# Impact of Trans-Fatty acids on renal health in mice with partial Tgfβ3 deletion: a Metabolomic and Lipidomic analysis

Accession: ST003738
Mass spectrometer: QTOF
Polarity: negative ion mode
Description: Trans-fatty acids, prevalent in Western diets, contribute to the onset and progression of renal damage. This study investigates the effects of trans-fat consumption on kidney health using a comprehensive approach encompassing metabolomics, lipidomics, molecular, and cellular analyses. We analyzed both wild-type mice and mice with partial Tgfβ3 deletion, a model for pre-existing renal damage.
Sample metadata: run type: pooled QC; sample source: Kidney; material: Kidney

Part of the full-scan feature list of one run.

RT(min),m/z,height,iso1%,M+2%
16.28,777.474,1.6e3,53,-
16.30,768.447,2.8e3,52,-
16.30,725.480,1.5e3,-,-
16.30,187.941,1.1e3,-,-
16.31,1152.761,2.8e3,75,29
16.33,913.579,2.6e3,-,-
16.33,164.929,1.2e3,-,-
16.33,807.430,9.8e2,-,-
16.35,826.640,2.0e3,-,-
16.35,890.593,1.7e3,61,-
16.35,94.995,1.2e3,-,-
16.35,765.371,1.2e3,-,-
16.36,105.014,1.8e3,-,-
16.36,168.989,1.1e3,-,-
16.38,914.581,1.5e3,-,-
16.38,904.506,1.3e3,-,-
16.38,967.556,1.2e3,-,-
16.38,158.000,1.0e3,-,-
16.38,1056.448,1.0e3,-,-
16.40,910.518,3.5e3,57,-
16.40,860.541,3.0e3,60,-
16.40,859.591,2.2e3,-,-
16.40,979.513,1.2e3,-,-
16.40,875.582,1.2e3,-,-
16.40,202.929,1.1e3,-,-
16.41,919.468,3.6e3,-,-
16.41,905.496,1.4e3,-,-
16.41,987.458,1.3e3,-,-
16.41,924.482,1.0e3,-,-
16.43,253.919,2.5e3,-,-
16.43,988.462,2.3e3,52,42
16.43,926.571,1.2e3,-,-
16.43,1002.708,1.1e3,-,-
16.45,781.559,3.1e3,-,-
16.45,874.579,2.4e3,-,-
16.45,938.511,1.2e3,-,-
16.46,1175.775,3.0e3,78,40
16.46,980.128,1.3e3,-,-
16.46,311.963,1.1e3,-,-
16.48,978.515,1.5e3,-,-
